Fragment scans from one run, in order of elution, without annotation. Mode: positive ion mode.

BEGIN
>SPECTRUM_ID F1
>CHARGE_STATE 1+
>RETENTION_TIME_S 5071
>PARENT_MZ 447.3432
MZ	intensity
85.1032	229
86.0795	56
99.1051	221
141.0567	775
142.0775	379
148.9906	108
289.1619	557
290.1332	1000
307.1777	181
308.1724	385
385.3556	29
388.4164	30
430.2964	103
431.2888	78
END

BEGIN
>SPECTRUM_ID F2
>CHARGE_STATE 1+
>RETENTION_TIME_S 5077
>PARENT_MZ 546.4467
MZ	intensity
267.2581	75
341.2100	64
413.2928	53
431.4872	58
447.2846	799
485.2914	75
486.3506	150
488.2885	118
489.0123	70
511.2033	75
528.5671	737
529.3779	1000
530.3474	83
537.6725	65
END

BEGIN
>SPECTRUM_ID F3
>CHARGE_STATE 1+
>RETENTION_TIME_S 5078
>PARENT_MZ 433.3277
MZ	intensity
98.9837	1000
149.0223	264
208.9518	155
210.9485	196
320.9153	24
433.3334	24
END

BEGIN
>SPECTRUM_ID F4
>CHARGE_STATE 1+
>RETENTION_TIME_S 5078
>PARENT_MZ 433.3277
MZ	intensity
85.1063	284
127.0517	663
141.1416	635
149.0399	191
210.9194	155
275.1040	891
289.1353	1000
293.0961	327
307.1720	250
320.9908	827
322.9131	662
415.3526	304
416.3391	164
433.3271	156
END

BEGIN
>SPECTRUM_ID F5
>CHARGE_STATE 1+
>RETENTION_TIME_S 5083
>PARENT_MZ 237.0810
MZ	intensity
95.9090	23
95.9392	24
111.0122	23
116.9673	659
117.9706	278
128.0919	29
134.9774	56
135.1534	26
178.1215	61
191.1359	25
192.8119	22
195.0348	510
196.0379	1000
220.2520	26
END

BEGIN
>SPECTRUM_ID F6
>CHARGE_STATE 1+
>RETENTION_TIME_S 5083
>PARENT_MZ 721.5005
MZ	intensity
184.0222	1000
185.0166	206
537.5911	168
549.2902	113
589.5558	70
597.6016	354
659.6471	91
661.5377	208
662.4386	79
663.4823	61
664.9220	87
678.8639	58
703.5392	752
704.3496	69
END

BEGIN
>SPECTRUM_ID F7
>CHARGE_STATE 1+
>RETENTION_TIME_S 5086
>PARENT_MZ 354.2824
MZ	intensity
103.0177	1000
175.0365	661
336.2516	61
337.1923	333
END

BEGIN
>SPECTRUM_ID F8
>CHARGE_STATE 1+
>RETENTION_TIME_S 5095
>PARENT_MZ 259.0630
MZ	intensity
121.1083	105
152.1274	91
163.1256	93
169.2000	94
199.1616	519
200.0500	100
201.1722	272
215.1105	86
216.1689	239
217.0896	227
227.2652	101
231.1801	169
241.2206	1000
242.2742	141
END

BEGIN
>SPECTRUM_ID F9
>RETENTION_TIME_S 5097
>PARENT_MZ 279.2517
MZ	intensity
98.0961	115
124.1114	912
138.1270	398
139.1223	303
150.1268	394
153.1377	282
164.1424	1000
165.1376	98
179.1531	158
207.1842	579
222.1952	611
236.2107	839
262.2268	230
279.2549	885
END

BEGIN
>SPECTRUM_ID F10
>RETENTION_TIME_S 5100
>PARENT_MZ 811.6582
MZ	intensity
184.0383	1000
185.1161	26
538.5457	40
617.9576	63
628.6904	79
629.5779	25
670.6687	24
726.4961	40
751.7689	61
752.6127	584
753.5328	291
769.6179	49
793.6547	274
794.7241	24
END

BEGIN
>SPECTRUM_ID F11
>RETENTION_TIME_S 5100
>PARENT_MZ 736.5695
MZ	intensity
184.0723	1000
185.0758	251
186.0765	104
736.5627	22
END

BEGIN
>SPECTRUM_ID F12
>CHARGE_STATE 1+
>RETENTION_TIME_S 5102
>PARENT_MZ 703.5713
MZ	intensity
184.0009	1000
184.9709	30
339.3347	36
340.3049	31
364.1947	134
365.2339	113
391.3305	28
643.6648	33
685.6150	205
686.5321	50
END

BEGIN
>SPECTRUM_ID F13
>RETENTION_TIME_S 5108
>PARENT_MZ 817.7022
MZ	intensity
183.9712	1000
184.9106	161
186.0196	45
676.6560	25
757.7062	22
799.6326	251
END

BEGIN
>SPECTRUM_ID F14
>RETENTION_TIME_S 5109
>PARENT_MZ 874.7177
MZ	intensity
184.0628	247
185.0648	75
186.0666	28
573.5012	51
574.7136	27
575.5453	1000
576.4857	51
577.5079	661
601.5403	775
603.4917	290
689.5989	27
839.9056	56
856.6818	44
857.7732	626
END

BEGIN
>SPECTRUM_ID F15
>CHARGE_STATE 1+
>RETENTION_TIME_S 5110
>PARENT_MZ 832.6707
MZ	intensity
183.9873	1000
184.8225	41
355.0399	90
356.0007	21
478.4322	42
576.5828	33
594.5748	27
649.5989	64
691.7271	58
772.5236	27
773.5105	380
774.5970	53
814.6676	113
815.5203	32
END

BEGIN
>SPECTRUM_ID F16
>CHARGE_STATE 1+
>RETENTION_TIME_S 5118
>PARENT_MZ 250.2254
MZ	intensity
138.1069	1000
140.0555	194
153.1636	252
178.1126	437
179.1717	344
190.1018	403
190.9674	23
192.0845	46
193.1619	426
208.1295	39
222.2578	27
232.1553	149
233.0636	136
233.9979	26
END

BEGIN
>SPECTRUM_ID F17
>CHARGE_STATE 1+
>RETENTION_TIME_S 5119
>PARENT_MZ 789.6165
MZ	intensity
183.9948	1000
184.9857	120
186.0112	33
604.7960	24
648.5104	73
649.5979	98
729.5444	33
730.5321	39
731.6357	42
746.5573	30
747.4689	76
753.5746	34
771.5870	226
772.5338	37
END

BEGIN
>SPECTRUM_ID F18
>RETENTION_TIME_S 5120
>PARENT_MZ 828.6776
MZ	intensity
184.0348	1000
184.8973	42
478.2661	29
571.4608	41
572.4905	43
588.5538	74
645.5442	52
687.7133	278
768.5856	70
769.5238	594
770.5210	77
785.7527	52
810.8188	193
811.8607	29
END

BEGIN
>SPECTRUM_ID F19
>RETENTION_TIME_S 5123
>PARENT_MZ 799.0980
MZ	intensity
184.0395	693
543.5266	73
553.4785	53
615.3406	95
657.7213	166
675.5054	66
739.5441	1000
740.6569	447
741.6466	67
755.5100	500
756.5232	260
780.5859	115
781.6221	509
782.6229	60
END

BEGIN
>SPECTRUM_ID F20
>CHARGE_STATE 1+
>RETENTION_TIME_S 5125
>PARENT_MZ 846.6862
MZ	intensity
184.0264	1000
547.6042	106
549.5020	115
573.4883	195
575.5358	229
601.6268	73
661.6862	38
787.6096	26
811.8468	27
828.6753	39
829.7625	170
END

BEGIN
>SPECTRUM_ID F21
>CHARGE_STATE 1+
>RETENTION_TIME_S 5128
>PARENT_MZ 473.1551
MZ	intensity
103.0750	98
116.9674	178
134.9781	27
167.1533	37
195.0349	1000
237.0818	363
267.1182	31
305.0923	28
361.1543	143
417.2174	254
END

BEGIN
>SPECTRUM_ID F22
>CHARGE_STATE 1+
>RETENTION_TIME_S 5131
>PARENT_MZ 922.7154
MZ	intensity
577.5791	166
601.6130	40
623.6332	47
625.4755	23
649.6677	88
677.9641	30
686.5299	39
837.7167	1000
838.5596	32
840.6893	28
862.6451	25
863.7295	83
904.6865	81
905.7622	155
END

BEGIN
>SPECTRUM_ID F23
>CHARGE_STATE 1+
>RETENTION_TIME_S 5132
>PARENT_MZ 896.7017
MZ	intensity
184.0353	464
551.6358	72
597.5739	119
599.5300	510
623.6215	70
711.6372	78
712.6003	93
713.6438	153
811.6332	161
836.6593	158
837.6477	1000
838.6479	116
861.8676	98
879.7623	977
END

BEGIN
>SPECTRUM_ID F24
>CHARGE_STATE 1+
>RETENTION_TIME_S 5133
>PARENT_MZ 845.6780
MZ	intensity
183.9562	1000
184.9718	191
186.0042	30
548.5331	33
574.5493	32
785.6317	53
786.6176	37
787.7242	25
809.6345	26
816.0396	32
827.7351	269
828.7397	97
END

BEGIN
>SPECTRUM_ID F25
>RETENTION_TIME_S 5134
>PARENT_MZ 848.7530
MZ	intensity
184.0079	148
185.0253	41
547.5151	36
549.5073	399
550.4999	27
551.5173	279
575.4761	1000
576.4414	58
577.5210	419
603.6560	105
789.6487	32
813.7391	30
830.6079	48
831.7634	179
END

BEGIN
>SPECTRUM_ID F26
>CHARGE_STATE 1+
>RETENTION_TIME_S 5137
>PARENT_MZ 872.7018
MZ	intensity
184.0169	1000
573.5948	84
575.5444	177
577.4406	32
599.6340	106
601.5483	53
608.5133	33
837.8513	24
854.8779	24
855.7423	252
END

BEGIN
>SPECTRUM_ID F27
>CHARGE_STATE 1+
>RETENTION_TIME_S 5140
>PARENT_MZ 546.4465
MZ	intensity
156.1480	79
347.3960	72
399.2689	91
403.3928	85
447.3492	791
472.1852	102
473.3030	76
486.3469	158
487.3803	127
488.2874	102
489.3621	87
493.3044	71
528.4170	678
529.3263	1000
END

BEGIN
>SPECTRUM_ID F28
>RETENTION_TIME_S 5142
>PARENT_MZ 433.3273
MZ	intensity
98.9837	1000
149.0223	282
208.9517	215
210.9484	289
320.9181	36
322.9145	39
END

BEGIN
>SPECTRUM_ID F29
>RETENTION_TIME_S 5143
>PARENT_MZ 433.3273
MZ	intensity
85.0237	312
99.0948	151
127.0694	472
141.0764	627
149.0421	177
275.0380	881
289.0163	1000
293.1932	238
307.2094	228
318.8887	105
320.8497	779
322.7994	502
415.2086	391
416.2671	140
END

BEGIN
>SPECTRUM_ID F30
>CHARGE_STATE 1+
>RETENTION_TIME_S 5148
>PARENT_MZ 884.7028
MZ	intensity
183.9876	1000
583.9142	54
602.4759	59
622.6067	63
627.9367	52
696.2908	59
761.7188	78
799.6646	96
807.6578	77
824.6301	107
825.7091	149
826.7786	104
866.7067	302
867.7977	139
END

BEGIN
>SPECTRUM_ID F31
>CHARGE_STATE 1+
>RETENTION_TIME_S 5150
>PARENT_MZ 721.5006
MZ	intensity
183.9733	1000
185.0376	166
497.2660	49
537.3776	202
580.6118	67
597.5961	289
605.2816	58
661.5277	167
663.5027	126
677.5264	65
679.6785	50
686.8625	89
703.5330	520
704.6349	94
END

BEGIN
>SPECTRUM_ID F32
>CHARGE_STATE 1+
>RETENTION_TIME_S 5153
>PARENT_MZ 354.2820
MZ	intensity
103.0395	1000
175.0130	644
336.2729	73
337.1732	328
END

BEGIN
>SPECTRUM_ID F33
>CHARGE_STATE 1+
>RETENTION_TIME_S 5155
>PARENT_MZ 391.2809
MZ	intensity
113.1067	352
148.9470	927
167.0387	208
261.0464	230
279.0494	1000
279.8469	31
331.1132	49
334.3302	29
373.2823	99
374.3381	37
END

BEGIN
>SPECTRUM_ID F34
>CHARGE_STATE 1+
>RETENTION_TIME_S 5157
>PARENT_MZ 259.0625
MZ	intensity
145.1831	138
153.0633	137
157.0508	167
175.1617	160
181.1215	143
199.1153	552
202.1601	239
203.1545	221
213.2107	239
215.1854	136
217.0703	664
225.2575	134
241.1434	1000
242.1289	425
END

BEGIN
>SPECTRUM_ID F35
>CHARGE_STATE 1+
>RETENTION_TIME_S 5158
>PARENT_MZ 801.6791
MZ	intensity
183.9752	1000
545.4081	21
660.6320	49
741.6042	30
742.6953	30
743.5796	70
758.6807	54
759.5557	71
783.6700	305
784.7533	28
END

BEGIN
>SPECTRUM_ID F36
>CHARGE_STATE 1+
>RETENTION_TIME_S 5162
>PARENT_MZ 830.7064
MZ	intensity
184.0024	1000
185.0750	52
647.5897	24
689.6981	272
770.7686	27
771.5280	112
772.5087	20
787.6232	25
812.6656	166
813.7566	21
END

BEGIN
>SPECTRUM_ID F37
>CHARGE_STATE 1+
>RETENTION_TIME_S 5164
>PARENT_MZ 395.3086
MZ	intensity
109.1189	114
151.1953	84
225.2852	86
305.3690	81
307.2150	166
333.2586	108
334.1383	94
335.1769	406
337.1434	213
351.3761	98
353.2395	112
359.3312	182
377.2845	1000
378.3131	284
END

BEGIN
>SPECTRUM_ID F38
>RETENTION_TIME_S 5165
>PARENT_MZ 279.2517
MZ	intensity
98.0959	97
124.1114	871
138.1269	395
139.1222	322
150.1268	394
153.1377	248
164.1423	1000
167.1532	92
179.1530	157
207.1841	585
222.1952	580
236.2106	775
262.2264	197
279.2546	933
END

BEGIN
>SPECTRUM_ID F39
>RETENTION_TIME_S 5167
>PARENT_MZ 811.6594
MZ	intensity
184.0068	1000
185.0982	41
537.5837	35
538.4948	94
552.5797	63
618.1028	58
628.7549	74
670.6173	49
726.6384	39
751.7919	96
752.5938	604
753.6277	285
793.6289	299
794.6882	63
END

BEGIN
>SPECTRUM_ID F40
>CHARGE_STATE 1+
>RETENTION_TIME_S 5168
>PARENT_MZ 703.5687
MZ	intensity
183.9850	1000
339.2188	31
340.2484	30
364.2307	120
365.2776	89
391.3030	55
573.4706	22
645.2601	33
667.5914	25
685.5555	316
686.4699	33
END

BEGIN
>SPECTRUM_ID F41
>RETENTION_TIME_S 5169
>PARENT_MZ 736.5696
MZ	intensity
184.0723	1000
185.0759	244
186.0765	104
END

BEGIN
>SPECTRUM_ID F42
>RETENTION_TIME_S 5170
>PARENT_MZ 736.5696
MZ	intensity
183.9957	1000
184.9698	254
186.0608	81
480.3127	21
492.0754	21
497.4709	22
498.4785	21
595.4402	30
663.4646	50
676.3947	22
678.6254	28
700.7712	23
718.6011	150
719.7524	52
END

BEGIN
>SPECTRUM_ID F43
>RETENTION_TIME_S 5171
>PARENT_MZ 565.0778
MZ	intensity
281.2929	78
371.0137	1000
477.2737	47
483.5123	65
487.5589	42
504.3996	89
505.3609	109
506.8883	82
507.5218	58
521.4639	39
528.4982	42
546.5768	283
547.4327	441
548.4947	101
END

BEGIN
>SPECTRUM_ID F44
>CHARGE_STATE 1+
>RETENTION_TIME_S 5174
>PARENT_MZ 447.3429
MZ	intensity
85.0984	176
99.0823	155
141.0615	645
148.9511	49
287.6946	24
289.1118	1000
307.1901	258
431.1745	24
END

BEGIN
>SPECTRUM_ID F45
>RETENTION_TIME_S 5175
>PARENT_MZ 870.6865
MZ	intensity
183.9879	1000
573.4984	58
575.5808	23
597.5610	25
608.5031	22
685.7002	21
687.6986	22
785.6068	24
810.7704	33
811.7316	140
812.6963	28
852.7845	40
853.7297	164
END

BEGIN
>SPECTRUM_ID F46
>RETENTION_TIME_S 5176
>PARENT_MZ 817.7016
MZ	intensity
183.9900	1000
184.9629	130
185.9413	45
676.4667	24
757.6490	22
758.6339	34
759.5874	33
775.5072	28
799.6768	252
END

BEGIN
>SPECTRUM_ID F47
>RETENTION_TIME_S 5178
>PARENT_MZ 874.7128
MZ	intensity
183.9462	281
185.0135	74
573.5233	39
575.4912	1000
576.4915	58
577.5476	586
600.7454	46
601.5247	839
602.2838	40
603.5253	291
689.6825	34
839.7549	63
856.6631	61
857.7592	649
END

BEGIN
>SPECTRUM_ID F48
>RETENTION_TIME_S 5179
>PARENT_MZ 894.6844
MZ	intensity
124.9991	22
146.9807	414
184.0720	1000
689.6385	193
711.6210	573
835.6121	350
894.6845	237
END

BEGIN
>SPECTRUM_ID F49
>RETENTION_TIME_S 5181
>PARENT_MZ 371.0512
MZ	intensity
123.0319	43
128.9863	123
147.0446	76
194.9518	247
241.1331	107
259.1628	316
294.9006	153
310.1999	52
311.0840	181
313.0800	65
328.9323	1000
353.1433	483
354.3009	124
355.0123	380
END

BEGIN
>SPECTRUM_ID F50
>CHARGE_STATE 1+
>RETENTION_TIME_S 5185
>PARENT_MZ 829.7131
MZ	intensity
183.9888	1000
185.0287	43
646.5435	23
688.7095	39
767.6063	26
770.4471	167
771.5105	52
811.6832	292
END

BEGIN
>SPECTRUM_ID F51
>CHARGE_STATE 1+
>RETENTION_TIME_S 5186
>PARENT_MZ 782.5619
MZ	intensity
183.9737	362
390.2701	21
509.5182	29
523.5643	64
599.5797	166
600.4811	30
641.6571	113
723.4537	1000
724.4731	162
764.5533	48
END

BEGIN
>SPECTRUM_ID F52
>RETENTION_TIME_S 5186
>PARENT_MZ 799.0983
MZ	intensity
120.9655	52
146.9808	70
164.0072	57
184.0720	1000
185.0757	45
429.0630	39
593.5854	62
657.5135	70
658.5200	30
739.5559	167
740.5574	51
755.4942	131
756.4965	43
END

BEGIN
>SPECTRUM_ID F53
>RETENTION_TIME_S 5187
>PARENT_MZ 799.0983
MZ	intensity
184.0427	526
595.0859	54
615.6766	58
657.6056	241
658.5148	122
675.6444	42
739.6154	1000
740.5779	426
741.7762	97
755.5597	601
756.6359	276
763.6741	56
780.7930	191
781.7722	360
END

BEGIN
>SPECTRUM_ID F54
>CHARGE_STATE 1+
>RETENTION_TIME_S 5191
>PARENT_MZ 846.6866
MZ	intensity
184.0135	1000
184.9152	48
547.4998	72
549.5824	102
573.5747	130
575.5809	171
601.5175	43
608.5728	20
661.6976	28
787.7351	27
828.7400	41
829.7753	104
END

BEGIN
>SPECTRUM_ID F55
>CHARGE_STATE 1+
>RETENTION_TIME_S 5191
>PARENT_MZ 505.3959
MZ	intensity
281.0688	95
347.2224	79
375.1790	87
415.3872	80
417.1159	92
445.3347	337
446.2370	85
447.2749	277
462.2094	90
469.4178	122
471.2391	115
487.4055	1000
488.2673	263
489.4841	85
END

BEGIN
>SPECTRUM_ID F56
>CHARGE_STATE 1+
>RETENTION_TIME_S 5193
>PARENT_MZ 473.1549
MZ	intensity
103.0749	73
116.9674	143
181.0832	33
195.0346	1000
237.0813	340
253.1390	22
255.1180	27
267.1170	34
305.0956	22
361.1537	132
417.2164	200
END

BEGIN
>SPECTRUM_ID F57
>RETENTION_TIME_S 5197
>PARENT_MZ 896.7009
MZ	intensity
183.9919	388
551.5054	86
597.5159	124
599.5896	334
601.5630	103
711.6470	78
713.6779	85
811.6744	117
836.7174	181
837.6431	1000
838.7593	109
861.8473	44
878.5529	80
879.7471	870
END

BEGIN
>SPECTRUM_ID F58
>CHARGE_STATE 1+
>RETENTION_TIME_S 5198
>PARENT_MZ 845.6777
MZ	intensity
183.9865	1000
185.0763	142
186.0923	24
547.5890	22
573.6379	31
574.5514	23
581.2628	23
660.5099	39
704.7141	39
731.5104	20
785.6328	44
802.8409	23
827.8215	232
828.7866	75
END

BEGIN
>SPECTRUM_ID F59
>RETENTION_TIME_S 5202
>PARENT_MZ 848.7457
MZ	intensity
183.9830	187
185.0325	63
549.4903	506
550.4692	43
551.5795	309
574.5165	28
575.5063	1000
576.4264	51
577.5363	495
603.6061	114
789.6560	42
790.4775	28
830.7573	31
831.7126	210
END

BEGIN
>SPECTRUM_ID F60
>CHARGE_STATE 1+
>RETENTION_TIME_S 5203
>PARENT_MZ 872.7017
MZ	intensity
183.9905	1000
573.4717	57
575.5665	143
577.5288	27
599.5540	103
601.5128	51
608.6340	26
854.6821	29
855.7644	235
END

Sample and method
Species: Mus musculus
Run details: method: LC-MS/MS lipidomics, HSS T3 column, Velos Orbitrap, positive mode; material: lung; strain: C57BL/6J
Project: Lipidomics reveals dramatic lipid compositional changes in the maturing postnatal lung
